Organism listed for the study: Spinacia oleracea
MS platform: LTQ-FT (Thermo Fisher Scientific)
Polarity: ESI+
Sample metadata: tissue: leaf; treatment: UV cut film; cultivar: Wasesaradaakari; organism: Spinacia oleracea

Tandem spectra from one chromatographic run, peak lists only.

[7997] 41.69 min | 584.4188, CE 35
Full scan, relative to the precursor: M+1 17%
Peak m/z, Rel. Int.
203.2334, 32
209.1698, 68
221.1362, 178
235.2128, 43
247.1668, 39
249.2443, 37
261.2125, 37
275.2162, 30
364.2692, 31
375.1531, 42
377.2167, 63
385.3169, 60
399.2578, 70
425.2712, 108
477.2401, 64
491.3345, 999
492.3762, 241
509.2594, 36
547.3675, 43
565.3583, 196
566.3920, 97

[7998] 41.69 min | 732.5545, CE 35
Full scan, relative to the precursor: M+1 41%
Peak m/z, Rel. Int.
360.0797, 37
468.3329, 125
476.2415, 733
478.4383, 326
494.3974, 36
496.3511, 999
504.3785, 390
522.4241, 83
549.6803, 135
576.9504, 86
590.5336, 244
591.4962, 478
658.5199, 237

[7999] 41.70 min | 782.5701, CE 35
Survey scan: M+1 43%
Peak m/z, Rel. Int.
313.6738, 38
429.8926, 30
437.1215, 97
478.3950, 305
496.2068, 645
498.4684, 32
513.6199, 67
526.2761, 999
544.6611, 173
598.1778, 35
640.4592, 95
641.4916, 125
653.1824, 32
722.4230, 354
723.7095, 247
759.2611, 86
764.2415, 96

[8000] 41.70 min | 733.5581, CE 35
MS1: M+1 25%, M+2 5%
Peak m/z, Rel. Int.
221.1916, 211
379.0782, 714
422.6974, 150
427.2458, 283
450.3232, 200
468.4153, 749
476.2735, 594
477.4352, 999
478.3560, 625
496.7108, 837
497.5119, 695
504.5291, 926
522.6693, 175
550.5364, 138
590.4534, 150
592.4766, 184
608.6354, 233
617.4843, 633
635.6274, 150

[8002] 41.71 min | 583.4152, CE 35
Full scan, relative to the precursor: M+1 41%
Peak m/z, Rel. Int.
209.2458, 41
221.1728, 114
377.2971, 40
385.3068, 62
399.3270, 68
425.3228, 85
477.3169, 43
491.3467, 999
565.4373, 106

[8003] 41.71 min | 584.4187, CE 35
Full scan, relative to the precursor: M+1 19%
Peak m/z, Rel. Int.
187.1651, 37
197.2457, 32
203.1697, 38
207.2241, 46
209.2581, 60
221.1170, 181
222.1649, 34
223.1657, 35
233.2497, 37
235.2473, 51
247.2546, 57
249.1177, 37
261.2405, 42
275.2864, 42
287.2388, 33
331.2476, 34
359.1804, 38
364.2889, 43
365.3032, 34
375.3192, 41
377.3040, 96
378.2333, 47
385.3340, 89
399.3099, 62
400.3920, 35
425.2839, 121
426.3138, 34
430.2992, 33
477.3730, 70
478.3573, 33
491.2712, 999
492.3050, 460
527.3776, 33
547.4595, 39
565.3862, 217
566.3696, 129

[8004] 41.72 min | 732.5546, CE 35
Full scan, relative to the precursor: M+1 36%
Peak m/z, Rel. Int.
290.3151, 107
338.1704, 76
391.2262, 58
417.2431, 207
450.3428, 202
468.3690, 670
476.5013, 872
478.2888, 704
494.1622, 251
496.5439, 536
504.4212, 277
522.4371, 106
549.3799, 499
590.1650, 252
591.5704, 999
661.7681, 381

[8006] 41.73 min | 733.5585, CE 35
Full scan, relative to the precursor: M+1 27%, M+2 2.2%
Peak m/z, Rel. Int.
292.2748, 254
308.0192, 189
339.2946, 107
445.3862, 91
449.0808, 91
450.2726, 619
468.0523, 69
469.2566, 123
475.8569, 694
476.6917, 108
477.3552, 204
478.5048, 427
479.3973, 192
494.3580, 99
497.3924, 999
505.3392, 496
511.2651, 76
550.6078, 407
553.0815, 140
590.3439, 68
697.8038, 75
714.8124, 208

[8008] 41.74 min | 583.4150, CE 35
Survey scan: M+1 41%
Peak m/z, Rel. Int.
207.2576, 43
209.2005, 38
221.2299, 143
375.2075, 35
377.3263, 44
385.2647, 34
399.4066, 79
425.2635, 113
477.2894, 34
491.3188, 999
547.4120, 32
565.3896, 105

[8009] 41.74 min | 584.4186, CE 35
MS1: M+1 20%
Peak m/z, Rel. Int.
195.1761, 44
203.1886, 47
208.9792, 83
221.1644, 202
223.0957, 59
233.1655, 33
235.2395, 37
247.2818, 48
249.2627, 36
261.1731, 38
357.3393, 30
359.2513, 31
364.3080, 40
375.1979, 50
377.2518, 79
385.2175, 76
390.2677, 34
391.3033, 31
399.2507, 86
400.3612, 46
425.3094, 117
426.3302, 38
430.3663, 33
443.2410, 33
477.3341, 66
491.2873, 999
492.2881, 459
509.2938, 35
547.4465, 53
565.3421, 284
566.3647, 132

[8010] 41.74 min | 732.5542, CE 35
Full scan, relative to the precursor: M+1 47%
Peak m/z, Rel. Int.
391.0870, 117
417.3256, 267
450.2216, 651
468.4833, 947
476.2230, 868
477.9326, 999
478.5447, 479
496.4607, 942
504.1949, 351
522.1732, 132
549.5482, 799
552.4932, 86
579.4006, 373
590.0163, 268
591.6068, 440
593.6213, 101

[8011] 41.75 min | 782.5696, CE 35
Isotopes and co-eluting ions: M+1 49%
Peak m/z, Rel. Int.
355.8203, 32
446.9391, 115
478.3213, 400
483.8226, 133
496.3282, 816
526.3350, 999
544.0699, 103
583.4167, 81
597.5060, 49
598.6227, 49
599.7278, 123
640.5657, 105
641.4564, 42
651.9078, 817
682.2867, 93
698.6625, 54
707.8295, 49
722.4500, 329
723.4826, 212
736.8485, 91
746.1796, 98
757.5940, 127
765.5680, 32
